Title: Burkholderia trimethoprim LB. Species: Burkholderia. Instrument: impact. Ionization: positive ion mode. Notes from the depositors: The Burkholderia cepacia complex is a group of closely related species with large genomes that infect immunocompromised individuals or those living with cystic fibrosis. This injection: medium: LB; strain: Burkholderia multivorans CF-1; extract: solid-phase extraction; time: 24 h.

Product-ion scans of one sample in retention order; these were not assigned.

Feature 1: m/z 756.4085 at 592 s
strong (>30%): 448.2459 756.4069
medium (5-30%): 331.1508 406.2365 449.2499 476.2411 477.2422 680.3920 681.3954
weak (<5%): 206.1152 312.1932 712.4167 754.3904

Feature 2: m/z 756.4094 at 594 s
strong (>30%): 448.2468 756.4060
medium (5-30%): 331.1528 406.2354 449.2499 476.2404 477.2474 680.3921 681.3949 754.3909
weak (<5%): 176.1035 314.1725 712.4206

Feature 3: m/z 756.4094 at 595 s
strong (>30%): 448.2458 756.4073
medium (5-30%): 449.2485 476.2411 477.2451 680.3922 681.3975 754.3929
weak (<5%): 123.0650 287.1606 331.1518 406.2362 408.2161 712.4194 713.4211

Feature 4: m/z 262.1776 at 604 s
strong (>30%): 262.1772
medium (5-30%): 120.0444
weak (<5%): 146.0939

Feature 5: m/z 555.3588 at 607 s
strong (>30%): 270.1849 286.1797
medium (5-30%): 271.1888 287.1829

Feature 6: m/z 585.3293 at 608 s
strong (>30%): 585.3275
medium (5-30%): 167.1436 291.1441 567.3176

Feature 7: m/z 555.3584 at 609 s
strong (>30%): 270.1849 286.1797
medium (5-30%): 271.1884 287.1834

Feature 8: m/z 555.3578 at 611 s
strong (>30%): 270.1855 286.1809
medium (5-30%): 271.1885 287.1831

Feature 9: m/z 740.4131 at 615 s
strong (>30%): 448.2456 664.3966 665.4005 740.4124
medium (5-30%): 312.1925 406.2353 437.1933 449.2496 666.4045
weak (<5%): 206.1157 450.2530

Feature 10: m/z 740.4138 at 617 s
strong (>30%): 448.2457 664.3962 665.3993 740.4116
medium (5-30%): 312.1936 406.2357 449.2488 666.4020

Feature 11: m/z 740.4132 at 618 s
strong (>30%): 448.2458 664.3967 665.3999 740.4123
medium (5-30%): 312.1935 406.2357 449.2493 666.4042

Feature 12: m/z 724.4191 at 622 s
strong (>30%): 648.4018 649.4048 724.4174
medium (5-30%): 432.2509 650.4064
weak (<5%): 433.2536 528.3457

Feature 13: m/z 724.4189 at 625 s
strong (>30%): 648.4017 649.4059 724.4171
medium (5-30%): 432.2511 650.4097
weak (<5%): 433.2549 528.3459

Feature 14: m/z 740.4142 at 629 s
strong (>30%): 448.2460 664.3969 740.4121
medium (5-30%): 314.1735 430.2348 449.2495 450.2553 665.4008 666.4083
weak (<5%): 122.0577 176.1046 206.1146 312.1931

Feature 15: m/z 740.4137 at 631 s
strong (>30%): 448.2458 664.3972 740.4128
medium (5-30%): 312.1932 314.1719 430.2353 449.2489 450.2569 665.4008 666.4070
weak (<5%): 123.0652 176.1045 206.1152 406.2355

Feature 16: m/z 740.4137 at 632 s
strong (>30%): 448.2453 664.3967 740.4111
medium (5-30%): 312.1931 314.1714 430.2352 449.2489 450.2546 665.3999 666.4051
weak (<5%): 123.0651 206.1151

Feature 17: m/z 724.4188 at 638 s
strong (>30%): 648.4015 649.4046 724.4160
medium (5-30%): 432.2504 646.3862 650.4082 722.4012
weak (<5%): 433.2532 528.3458 647.3915

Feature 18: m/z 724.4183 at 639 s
strong (>30%): 648.4017 649.4055 724.4167
medium (5-30%): 432.2508 646.3868 647.3895 650.4081 722.4022
weak (<5%): 528.3436

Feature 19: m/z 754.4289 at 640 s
strong (>30%): 678.4122 754.4272
medium (5-30%): 679.4156 680.4174
weak (<5%): 542.3593

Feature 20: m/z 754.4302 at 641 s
strong (>30%): 678.4131 679.4161 754.4281
medium (5-30%): 680.4207
weak (<5%): 542.3603

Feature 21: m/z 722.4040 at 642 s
strong (>30%): 646.3870 647.3897 722.4014
medium (5-30%): 510.3359 648.3978

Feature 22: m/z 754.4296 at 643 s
strong (>30%): 678.4134 679.4164 754.4280
medium (5-30%): 680.4186
weak (<5%): 542.3624

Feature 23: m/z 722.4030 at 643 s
strong (>30%): 646.3862 647.3903 722.4017
medium (5-30%): 648.3998
weak (<5%): 432.2522 510.3372

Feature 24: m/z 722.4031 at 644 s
strong (>30%): 646.3875 647.3909 722.4021
medium (5-30%): 432.2514 510.3358 648.4001
weak (<5%): 123.0658 206.1159 649.4067

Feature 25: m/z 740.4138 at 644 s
strong (>30%): 448.2467 664.3967 665.4011 740.4119
medium (5-30%): 312.1934 406.2358 449.2505 666.4045

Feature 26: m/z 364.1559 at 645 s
strong (>30%): 364.1549
weak (<5%): 167.1412

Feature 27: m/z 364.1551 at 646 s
strong (>30%): 364.1551
medium (5-30%): 167.1427

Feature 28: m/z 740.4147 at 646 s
strong (>30%): 448.2466 664.3962 665.3981 740.4110
medium (5-30%): 312.1934 406.2358 449.2470 666.4017 738.3917
weak (<5%): 123.0636 176.1040 206.1139

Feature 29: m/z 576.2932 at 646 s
strong (>30%): 315.1565
medium (5-30%): 284.1255 316.1599

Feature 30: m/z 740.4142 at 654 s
strong (>30%): 448.2464 664.3969 665.3999 740.4125
medium (5-30%): 123.0658 314.1724 430.2358 449.2487 666.4050
weak (<5%): 176.1047 206.1162 312.1939 450.2541

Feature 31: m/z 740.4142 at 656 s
strong (>30%): 448.2470 664.3954 665.4001 740.4119
medium (5-30%): 123.0648 206.1155 300.1963 312.1950 314.1717 430.2378 449.2498 666.4095
weak (<5%): 176.1039 450.2543

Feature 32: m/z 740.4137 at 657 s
strong (>30%): 448.2466 664.3971 665.4012 740.4116
medium (5-30%): 123.0647 206.1148 300.1957 312.1940 314.1715 430.2350 449.2511 450.2571 666.4043

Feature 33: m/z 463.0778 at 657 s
strong (>30%): 376.0462 463.0766
medium (5-30%): 317.0511 359.0848 361.0221 377.0486 401.0425 417.0714 418.0791 419.0842
weak (<5%): 318.0535 343.0548 344.0613 360.0150 385.1013 402.0473

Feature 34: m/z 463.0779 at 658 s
strong (>30%): 376.0455 463.0778
medium (5-30%): 317.0508 359.0850 361.0229 377.0496 385.1007 401.0412 417.0738 418.0791 419.0855
weak (<5%): 285.0797 318.0562 343.0512 344.0606 360.0155 360.0882 378.0469 402.0486 403.0549

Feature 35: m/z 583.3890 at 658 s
strong (>30%): 284.2008 300.1957
medium (5-30%): 285.2041 301.1992

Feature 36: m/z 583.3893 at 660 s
strong (>30%): 284.2001 300.1950
medium (5-30%): 285.2036 301.1985

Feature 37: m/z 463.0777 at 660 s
strong (>30%): 376.0453 463.0763
medium (5-30%): 317.0504 359.0870 361.0228 377.0495 385.0991 401.0417 402.0470 417.0730 418.0769
weak (<5%): 378.0435

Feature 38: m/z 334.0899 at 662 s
strong (>30%): 318.0578 319.0642 334.0888
medium (5-30%): 320.0680
weak (<5%): 302.0632

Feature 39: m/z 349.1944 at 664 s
strong (>30%): 349.1942
medium (5-30%): 177.0464 192.0467 219.0592 220.0635 233.0750 237.0689 238.0540 238.0760 263.0864 278.1576 304.1717 331.1848

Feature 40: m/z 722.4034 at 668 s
strong (>30%): 646.3849 722.4017
medium (5-30%): 167.1426 360.1900 647.3918 648.3953
